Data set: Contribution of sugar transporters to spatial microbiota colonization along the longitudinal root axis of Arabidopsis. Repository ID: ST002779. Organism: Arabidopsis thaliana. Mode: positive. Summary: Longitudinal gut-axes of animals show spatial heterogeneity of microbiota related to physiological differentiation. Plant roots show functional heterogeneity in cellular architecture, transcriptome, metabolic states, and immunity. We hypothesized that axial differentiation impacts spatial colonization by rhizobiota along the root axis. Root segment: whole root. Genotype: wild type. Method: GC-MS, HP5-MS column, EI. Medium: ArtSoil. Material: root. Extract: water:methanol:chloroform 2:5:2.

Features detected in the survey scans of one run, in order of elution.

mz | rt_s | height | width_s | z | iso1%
305.144 | 887 | 6.4e3 | 2 | - | -
201.106 | 887 | 5.7e3 | 2 | - | -
161.084 | 887 | 5.6e3 | 2 | - | -
233.125 | 887 | 5.5e3 | 2 | - | -
291.128 | 887 | 5.3e3 | 2 | - | -
130.072 | 887 | 5.2e3 | 1 | - | -
105.072 | 887 | 5.1e3 | 2 | 1 | 12
230.112 | 887 | 4.1e3 | 2 | - | -
307.156 | 887 | 4.0e3 | 2 | - | -
229.109 | 887 | 1.3e4 | 2 | - | -
189.079 | 887 | 1.2e4 | 2 | - | -
202.105 | 888 | 5.6e3 | 2 | - | -
179.090 | 890 | 5.4e3 | 2 | - | -
280.156 | 890 | 4.8e3 | 1 | 1 | 26
333.141 | 890 | 3.9e3 | 2 | - | -
78.027 | 890 | 5.1e3 | 45 | - | -
277.151 | 892 | 6.1e3 | 3 | - | -
221.087 | 893 | 5.0e3 | 2 | - | -
206.104 | 893 | 1.5e4 | 2 | - | -
244.090 | 893 | 1.1e4 | 2 | 1 | 21
89.042 | 893 | 8.4e3 | 2 | 1 | 14
133.015 | 893 | 7.1e3 | 3 | - | -
190.080 | 893 | 4.5e3 | 2 | - | -
207.034 | 893 | 3.8e3 | 9 | - | -
117.038 | 893 | 2.0e4 | 2 | 1 | 10
189.078 | 893 | 1.7e4 | 2 | - | -
103.057 | 893 | 1.3e4 | 3 | 1 | 12
191.091 | 893 | 1.2e4 | 2 | 1 | 18
307.158 | 893 | 1.1e4 | 2 | 1 | 31
331.158 | 893 | 8.6e3 | 2 | - | -
229.108 | 893 | 7.7e3 | 2 | - | -
291.130 | 893 | 4.1e3 | 2 | - | -
143.055 | 893 | 3.6e3 | 2 | - | -
157.069 | 893 | 2.2e4 | 2 | 1 | 14
129.072 | 893 | 1.8e4 | 2 | - | -
305.143 | 893 | 7.2e3 | 3 | - | -
133.048 | 893 | 7.1e3 | 3 | - | -
129.036 | 893 | 6.9e3 | 1 | - | -
345.172 | 893 | 5.6e3 | 2 | - | -
207.104 | 893 | 4.8e3 | 2 | - | -
421.207 | 893 | 3.7e3 | 2 | - | -
160.079 | 897 | 5.7e3 | 2 | - | -
449.169 | 898 | 3.2e4 | 2 | - | -
258.110 | 898 | 1.8e4 | 2 | - | -
419.157 | 898 | 1.2e4 | 2 | 1 | 39
260.092 | 898 | 1.2e4 | 2 | 1 | 29
142.046 | 898 | 1.2e4 | 2 | - | -
207.034 | 898 | 9.7e3 | 5 | - | -
405.178 | 898 | 9.2e3 | 2 | 1 | 37
464.192 | 898 | 8.3e3 | 2 | 1 | 46
269.067 | 898 | 4.6e3 | 1 | - | -
214.089 | 898 | 3.6e3 | 1 | - | -
221.085 | 898 | 3.1e4 | 2 | 1 | 24
215.092 | 898 | 3.0e4 | 2 | 1 | 25
303.127 | 898 | 2.8e4 | 2 | - | -
89.042 | 898 | 2.3e4 | 2 | 1 | 8
207.103 | 898 | 6.7e3 | 3 | - | -
289.113 | 898 | 6.2e3 | 2 | 1 | 26
99.029 | 898 | 5.1e3 | 1 | - | -
133.015 | 898 | 3.4e4 | 2 | - | -
150.051 | 898 | 9.7e3 | 2 | - | -
151.039 | 898 | 7.2e3 | 2 | - | -
72.039 | 898 | 5.5e3 | 2 | - | -
134.047 | 898 | 5.2e3 | 2 | - | -
134.014 | 898 | 5.2e3 | 2 | - | -
141.071 | 898 | 4.0e3 | 3 | - | -
133.047 | 899 | 3.5e4 | 2 | - | -
131.037 | 899 | 2.8e4 | 2 | 1 | 16
305.139 | 899 | 2.6e4 | 2 | - | -
61.012 | 899 | 4.7e3 | 2 | - | -
101.006 | 899 | 4.5e3 | 2 | - | -
318.143 | 899 | 4.4e3 | 2 | - | -
118.998 | 899 | 3.7e3 | 2 | - | -
129.036 | 899 | 3.3e4 | 1 | - | -
219.111 | 899 | 2.7e4 | 1 | 1 | 26
169.067 | 899 | 2.3e4 | 1 | - | -
203.092 | 899 | 2.2e4 | 1 | - | -
69.033 | 899 | 1.8e4 | 2 | - | -
143.053 | 899 | 1.8e4 | 2 | 1 | 14
306.145 | 899 | 1.5e4 | 1 | - | -
157.068 | 899 | 1.5e4 | 1 | 1 | 15
381.117 | 899 | 1.2e4 | 1 | 1 | 32
167.013 | 899 | 1.0e4 | 2 | 1 | 16
130.068 | 899 | 1.0e4 | 1 | - | -
229.108 | 899 | 8.9e3 | 1 | - | -
190.082 | 899 | 8.7e3 | 2 | - | -
101.040 | 899 | 8.6e3 | 2 | 1 | 15
135.008 | 899 | 7.7e3 | 2 | - | -
81.034 | 899 | 7.6e3 | 2 | - | -
245.107 | 899 | 7.6e3 | 1 | - | -
242.115 | 899 | 7.3e3 | 1 | - | -
170.071 | 899 | 6.7e3 | 2 | - | -
233.103 | 899 | 6.3e3 | 1 | - | -
265.089 | 899 | 5.7e3 | 1 | 1 | 26
183.049 | 899 | 5.7e3 | 2 | - | -
177.073 | 899 | 5.1e3 | 2 | 1 | 22
175.060 | 899 | 4.8e3 | 2 | - | -
109.030 | 899 | 4.5e3 | 1 | - | -
255.088 | 899 | 4.1e3 | 1 | - | -
319.155 | 899 | 3.7e4 | 2 | 1 | 30
189.078 | 899 | 2.9e4 | 2 | - | -
92.992 | 899 | 2.2e4 | 1 | 1 | 7
271.119 | 899 | 1.4e4 | 1 | 1 | 30
163.063 | 899 | 1.2e4 | 2 | 1 | 18
113.042 | 899 | 8.7e3 | 2 | - | -
155.056 | 899 | 8.0e3 | 2 | - | -
307.142 | 899 | 7.3e3 | 2 | 1 | 28
471.166 | 899 | 5.9e3 | 1 | 1 | 37
225.055 | 899 | 5.5e3 | 2 | 1 | 22
171.077 | 899 | 4.8e3 | 1 | - | -
486.189 | 899 | 4.5e3 | 1 | 1 | 48
379.162 | 899 | 4.4e3 | 1 | 1 | 37
111.029 | 899 | 3.8e3 | 2 | - | -
156.084 | 900 | 9.2e3 | 2 | - | -
281.052 | 900 | 3.9e4 | 2 | 1 | 29
429.091 | 900 | 1.6e4 | 2 | 1 | 46
341.020 | 900 | 1.5e4 | 2 | 1 | 35
355.071 | 900 | 1.3e4 | 2 | 1 | 36
415.038 | 900 | 8.4e3 | 2 | 1 | 45
326.970 | 900 | 4.0e3 | 2 | - | -
503.110 | 900 | 1.9e4 | 2 | 1 | 52
460.955 | 900 | 5.1e3 | 1 | 1 | 43
217.105 | 903 | 1.5e4 | 1 | 1 | 22
131.074 | 904 | 6.0e3 | 2 | - | -
116.053 | 904 | 5.2e3 | 2 | - | -
117.039 | 904 | 5.2e3 | 3 | - | -
331.157 | 907 | 6.4e3 | 4 | - | -
156.084 | 908 | 3.9e3 | 2 | - | -
353.120 | 909 | 5.2e3 | 2 | - | -
78.028 | 909 | 4.8e3 | 3 | - | -
227.102 | 910 | 8.2e3 | 2 | 1 | 21
246.112 | 910 | 4.5e3 | 2 | 1 | 26
207.034 | 910 | 3.7e3 | 6 | - | -
333.142 | 911 | 8.3e3 | 3 | 1 | 36
319.157 | 911 | 6.1e3 | 3 | - | -
292.135 | 912 | 8.7e3 | 3 | 1 | 32
333.139 | 912 | 8.5e3 | 1 | 1 | 35
129.068 | 913 | 1.1e4 | 1 | - | -
221.085 | 913 | 5.5e3 | 3 | 1 | 22
157.069 | 913 | 4.4e3 | 3 | - | -
207.094 | 913 | 3.7e3 | 2 | - | -
189.077 | 913 | 2.9e4 | 2 | 1 | 19
74.047 | 913 | 1.4e4 | 2 | - | -
129.071 | 913 | 1.1e4 | 2 | - | -
117.037 | 913 | 9.4e3 | 2 | 1 | 14
305.142 | 913 | 9.0e3 | 2 | 1 | 31
133.015 | 913 | 7.6e3 | 2 | - | -
133.048 | 913 | 7.3e3 | 2 | - | -
435.189 | 913 | 6.8e3 | 2 | 1 | 44
129.036 | 913 | 6.6e3 | 2 | - | -
203.092 | 913 | 5.5e3 | 2 | - | -
231.090 | 913 | 5.4e3 | 1 | - | -
143.053 | 913 | 5.1e3 | 2 | - | -
345.139 | 913 | 4.9e3 | 2 | 1 | 34
169.069 | 913 | 4.6e3 | 2 | - | -
89.041 | 913 | 4.5e3 | 3 | - | -
361.168 | 913 | 4.5e3 | 2 | 1 | 39
243.120 | 913 | 4.3e3 | 2 | - | -
207.034 | 913 | 4.1e3 | 2 | - | -
103.056 | 913 | 6.0e3 | 2 | 1 | 13
291.127 | 913 | 4.7e3 | 1 | - | -
317.144 | 913 | 3.7e3 | 2 | - | -
291.133 | 916 | 1.2e4 | 2 | 1 | 28
157.104 | 916 | 5.9e3 | 2 | - | -
117.072 | 916 | 6.6e3 | 2 | - | -
201.084 | 916 | 6.1e3 | 2 | 1 | 23
217.103 | 917 | 1.3e4 | 6 | - | -
361.169 | 917 | 4.2e3 | 3 | - | -
293.195 | 919 | 2.7e4 | 2 | 1 | 25
237.131 | 919 | 5.4e3 | 2 | 1 | 19
311.242 | 919 | 6.0e3 | 2 | 1 | 25
67.054 | 919 | 3.8e3 | 2 | - | -
117.037 | 920 | 1.8e4 | 2 | 1 | 11
129.039 | 920 | 1.0e4 | 2 | - | -
78.025 | 921 | 4.6e3 | 3 | - | -
447.154 | 921 | 1.2e4 | 2 | 1 | 40
327.115 | 922 | 3.6e3 | 2 | 1 | 24
174.113 | 923 | 6.8e3 | 2 | 1 | 21
145.031 | 923 | 6.2e3 | 1 | 1 | 17
293.090 | 923 | 6.8e3 | 1 | - | -
129.069 | 923 | 3.8e3 | 3 | - | -
161.100 | 924 | 9.2e3 | 2 | 1 | 14
101.041 | 924 | 4.3e3 | 4 | - | -
117.071 | 924 | 1.1e4 | 2 | 1 | 14
116.063 | 924 | 5.0e3 | 2 | - | -
433.174 | 925 | 2.8e4 | 2 | 1 | 38
117.037 | 925 | 1.9e4 | 3 | 1 | 11
191.091 | 925 | 1.5e4 | 2 | 1 | 19
133.048 | 925 | 1.1e4 | 2 | - | -
291.128 | 925 | 7.7e3 | 2 | - | -
189.078 | 926 | 2.9e4 | 2 | 1 | 22
157.069 | 926 | 2.6e4 | 2 | 1 | 13
129.072 | 926 | 2.5e4 | 2 | - | -
149.055 | 926 | 2.4e4 | 3 | 1 | 12
359.155 | 926 | 2.3e4 | 2 | 1 | 31
277.148 | 926 | 1.9e4 | 2 | - | -
103.057 | 926 | 1.9e4 | 2 | 1 | 10
435.185 | 926 | 1.7e4 | 2 | 1 | 34
331.159 | 926 | 1.7e4 | 2 | 1 | 31
143.053 | 926 | 1.4e4 | 2 | - | -
229.108 | 926 | 1.2e4 | 2 | - | -
133.015 | 926 | 9.8e3 | 3 | - | -
129.037 | 926 | 9.1e3 | 3 | - | -
345.139 | 926 | 8.8e3 | 2 | 1 | 30
130.054 | 926 | 6.4e3 | 1 | - | -
89.042 | 926 | 6.2e3 | 5 | - | -
295.134 | 926 | 5.4e3 | 2 | - | -
423.189 | 926 | 4.8e3 | 2 | 1 | 40
523.225 | 926 | 4.7e3 | 2 | 1 | 54
405.178 | 926 | 4.6e3 | 1 | - | -
406.184 | 926 | 4.5e3 | 3 | - | -
379.163 | 926 | 4.4e3 | 2 | 1 | 31
102.049 | 926 | 4.2e3 | 2 | - | -
220.099 | 926 | 4.0e3 | 2 | - | -
230.112 | 926 | 3.7e3 | 4 | - | -
407.175 | 926 | 3.6e3 | 3 | - | -
245.104 | 926 | 6.4e3 | 2 | 1 | 23
297.134 | 927 | 2.9e4 | 1 | 1 | 25
341.021 | 928 | 5.0e3 | 2 | - | -
295.105 | 928 | 3.2e4 | 1 | 1 | 31
207.034 | 928 | 2.4e4 | 2 | - | -
281.053 | 928 | 2.4e4 | 2 | 1 | 27
369.124 | 928 | 1.6e4 | 2 | 1 | 38
355.072 | 928 | 8.3e3 | 1 | 1 | 38
208.034 | 928 | 5.1e3 | 2 | - | -
267.004 | 928 | 3.8e3 | 2 | - | -
322.131 | 928 | 4.4e3 | 2 | 1 | 29
140.033 | 928 | 6.1e3 | 2 | - | -
246.115 | 928 | 5.9e3 | 2 | - | -
290.105 | 929 | 3.9e3 | 2 | - | -
76.027 | 930 | 3.7e4 | 2 | - | -
97.100 | 930 | 1.6e4 | 2 | - | -
97.065 | 930 | 1.5e4 | 1 | - | -
215.147 | 930 | 1.4e4 | 1 | - | -
109.101 | 930 | 1.2e4 | 1 | - | -
173.099 | 930 | 1.0e4 | 2 | - | -
112.088 | 930 | 9.7e3 | 1 | - | -
71.085 | 930 | 7.0e3 | 1 | - | -
121.101 | 930 | 7.0e3 | 1 | 1 | 17
255.178 | 930 | 6.8e3 | 2 | - | -
149.131 | 930 | 4.1e3 | 2 | 1 | 16
85.099 | 930 | 3.9e3 | 1 | - | -
84.087 | 930 | 3.9e3 | 2 | - | -
285.227 | 931 | 3.9e4 | 1 | 1 | 25
81.070 | 931 | 3.5e4 | 1 | 1 | 13
95.086 | 931 | 3.4e4 | 1 | 1 | 13
133.066 | 931 | 3.2e4 | 1 | - | -
67.055 | 931 | 3.1e4 | 1 | 1 | 10
61.011 | 931 | 3.0e4 | 2 | 1 | 8
243.177 | 931 | 2.8e4 | 1 | - | -
98.073 | 931 | 2.7e4 | 1 | - | -
83.085 | 931 | 2.6e4 | 1 | - | -
269.195 | 931 | 2.6e4 | 1 | 1 | 24
116.030 | 931 | 2.6e4 | 1 | - | -
171.085 | 931 | 2.6e4 | 1 | - | -
77.024 | 931 | 2.4e4 | 2 | - | -
229.162 | 931 | 2.4e4 | 1 | 1 | 25
72.039 | 931 | 2.2e4 | 1 | - | -
257.194 | 931 | 2.2e4 | 1 | 1 | 21
269.264 | 931 | 2.1e4 | 2 | 1 | 26
187.115 | 931 | 2.0e4 | 1 | - | -
159.084 | 931 | 1.8e4 | 2 | 1 | 18
111.081 | 931 | 1.7e4 | 1 | - | -
227.147 | 931 | 1.5e4 | 1 | 1 | 23
271.209 | 931 | 1.5e4 | 2 | 1 | 24
85.048 | 931 | 1.4e4 | 2 | - | -
213.132 | 931 | 1.3e4 | 1 | - | -
69.033 | 931 | 1.2e4 | 2 | - | -
84.057 | 931 | 1.2e4 | 2 | - | -
157.069 | 931 | 1.2e4 | 2 | 1 | 17
99.065 | 931 | 1.1e4 | 1 | - | -
89.042 | 931 | 1.1e4 | 2 | 1 | 14
299.241 | 931 | 1.1e4 | 1 | 1 | 26
93.070 | 931 | 1.1e4 | 2 | 1 | 14
241.163 | 931 | 1.0e4 | 1 | - | -
105.037 | 931 | 9.6e3 | 2 | - | -
199.117 | 931 | 9.0e3 | 1 | 1 | 19
195.175 | 931 | 9.0e3 | 1 | 1 | 22
283.211 | 931 | 8.8e3 | 1 | 1 | 28
83.049 | 931 | 7.7e3 | 2 | - | -
172.094 | 931 | 7.2e3 | 2 | - | -
188.120 | 931 | 7.0e3 | 1 | - | -
111.112 | 931 | 6.6e3 | 2 | - | -
107.086 | 931 | 6.3e3 | 2 | - | -
135.116 | 931 | 5.6e3 | 2 | 1 | 17
70.075 | 931 | 5.5e3 | 2 | - | -
86.054 | 931 | 5.4e3 | 1 | - | -
115.021 | 931 | 5.3e3 | 1 | - | -
134.063 | 931 | 5.3e3 | 2 | - | -
91.055 | 931 | 5.2e3 | 2 | - | -
101.007 | 931 | 5.2e3 | 2 | - | -
312.249 | 931 | 5.2e3 | 2 | - | -
154.135 | 931 | 4.8e3 | 1 | - | -
327.272 | 931 | 4.5e3 | 1 | - | -
174.106 | 931 | 4.4e3 | 1 | - | -
153.128 | 931 | 4.3e3 | 1 | - | -
216.088 | 931 | 4.3e3 | 4 | - | -
216.149 | 931 | 4.2e3 | 2 | - | -
127.095 | 931 | 4.0e3 | 2 | - | -
101.041 | 931 | 4.0e3 | 2 | - | -
125.096 | 931 | 3.9e3 | 1 | - | -
135.053 | 931 | 3.7e3 | 1 | - | -
126.104 | 931 | 3.7e3 | 2 | - | -
103.057 | 931 | 8.1e3 | 2 | 1 | 12
162.054 | 931 | 4.3e3 | 2 | - | -
123.117 | 931 | 3.9e3 | 2 | - | -
169.069 | 931 | 2.3e4 | 2 | 1 | 15
204.101 | 931 | 2.2e4 | 2 | - | -
271.120 | 931 | 1.7e4 | 2 | 1 | 28
243.124 | 931 | 1.6e4 | 2 | 1 | 29
191.092 | 931 | 1.0e4 | 2 | 1 | 20
189.079 | 931 | 9.0e3 | 1 | - | -
205.106 | 931 | 8.2e3 | 2 | - | -
332.164 | 931 | 5.7e3 | 1 | - | -
231.095 | 931 | 5.1e3 | 2 | - | -
282.190 | 934 | 4.2e3 | 2 | 1 | 21
435.187 | 934 | 4.0e3 | 2 | 1 | 29
133.048 | 934 | 3.7e3 | 3 | - | -
333.139 | 935 | 2.6e4 | 2 | 1 | 31
292.136 | 935 | 2.2e4 | 2 | 1 | 29
305.143 | 935 | 1.6e4 | 2 | 1 | 32
319.159 | 935 | 1.5e4 | 2 | 1 | 30
205.108 | 935 | 8.2e3 | 2 | - | -
359.155 | 935 | 4.3e3 | 2 | 1 | 32
433.175 | 935 | 4.2e3 | 2 | 1 | 39
143.054 | 935 | 3.8e3 | 4 | - | -
277.148 | 935 | 4.0e3 | 2 | - | -
219.104 | 935 | 3.7e3 | 4 | - | -
234.037 | 936 | 4.3e3 | 2 | - | -
297.136 | 937 | 4.3e3 | 2 | 1 | 28
146.064 | 938 | 4.0e3 | 2 | - | -
143.039 | 940 | 1.2e4 | 2 | - | -
232.082 | 940 | 7.5e3 | 1 | - | -
116.051 | 940 | 4.7e3 | 2 | - | -
144.046 | 940 | 9.5e3 | 2 | - | -
305.135 | 940 | 7.6e3 | 2 | - | -
366.122 | 940 | 6.4e3 | 2 | 1 | 32
174.075 | 940 | 4.8e3 | 2 | - | -
89.041 | 940 | 4.4e3 | 3 | - | -
218.109 | 942 | 6.4e3 | 1 | - | -
354.132 | 945 | 1.4e4 | 1 | 1 | 28
156.085 | 945 | 1.2e4 | 2 | - | -
221.068 | 945 | 7.9e3 | 1 | - | -
155.077 | 945 | 5.6e3 | 1 | - | -
333.139 | 948 | 2.6e4 | 2 | 1 | 31
292.135 | 948 | 1.1e4 | 2 | 1 | 31
122.097 | 949 | 7.3e3 | 2 | - | -
136.112 | 949 | 5.6e3 | 2 | - | -
69.069 | 949 | 5.0e3 | 4 | - | -
67.054 | 949 | 3.7e3 | 7 | - | -
100.023 | 949 | 1.4e4 | 2 | - | -
173.060 | 949 | 9.1e3 | 3 | - | -
359.141 | 950 | 2.1e4 | 2 | 1 | 29
374.164 | 950 | 1.7e4 | 2 | 1 | 36
261.114 | 950 | 9.4e3 | 3 | - | -
190.088 | 950 | 8.9e3 | 2 | - | -
101.050 | 950 | 8.6e3 | 2 | - | -
117.042 | 950 | 9.7e3 | 5 | - | -
188.092 | 950 | 4.5e3 | 3 | - | -
174.053 | 950 | 3.9e3 | 2 | - | -
200.069 | 950 | 3.7e3 | 3 | - | -
133.037 | 950 | 5.6e3 | 3 | - | -
221.085 | 951 | 5.0e3 | 6 | - | -
101.041 | 952 | 6.4e3 | 3 | - | -
230.108 | 952 | 5.0e3 | 2 | - | -
229.095 | 952 | 4.9e3 | 1 | - | -
144.049 | 952 | 4.2e3 | 2 | - | -
260.120 | 952 | 3.1e4 | 4 | - | -
130.065 | 952 | 2.4e4 | 2 | - | -
202.070 | 952 | 2.0e4 | 2 | - | -
257.109 | 952 | 1.9e4 | 2 | - | -
158.060 | 952 | 1.7e4 | 2 | - | -
186.071 | 952 | 1.5e4 | 2 | - | -
102.046 | 952 | 1.2e4 | 2 | - | -
232.116 | 952 | 1.1e4 | 2 | - | -
132.058 | 952 | 1.1e4 | 2 | - | -
213.085 | 952 | 1.1e4 | 2 | - | -
89.040 | 952 | 1.0e4 | 2 | - | -
170.048 | 952 | 9.4e3 | 2 | - | -
171.058 | 952 | 9.2e3 | 2 | - | -
128.051 | 952 | 9.0e3 | 2 | - | -
142.058 | 952 | 7.8e3 | 2 | - | -
185.069 | 952 | 7.7e3 | 2 | - | -
115.050 | 952 | 7.4e3 | 2 | - | -
77.033 | 952 | 7.3e3 | 1 | - | -
116.052 | 952 | 7.0e3 | 2 | - | -
216.087 | 952 | 6.7e3 | 2 | - | -
188.087 | 952 | 6.5e3 | 2 | - | -
215.093 | 952 | 5.3e3 | 6 | - | -
127.041 | 952 | 5.3e3 | 2 | - | -
156.037 | 952 | 5.1e3 | 1 | - | -
241.082 | 952 | 5.0e3 | 1 | - | -
114.036 | 952 | 5.0e3 | 2 | - | -
184.057 | 952 | 4.9e3 | 2 | - | -
145.050 | 952 | 4.6e3 | 3 | - | -
173.053 | 952 | 4.0e3 | 3 | - | -
63.023 | 952 | 3.8e3 | 2 | - | -
104.059 | 952 | 3.6e3 | 2 | - | -
84.028 | 952 | 9.5e3 | 2 | - | -
207.066 | 952 | 5.6e3 | 3 | - | -
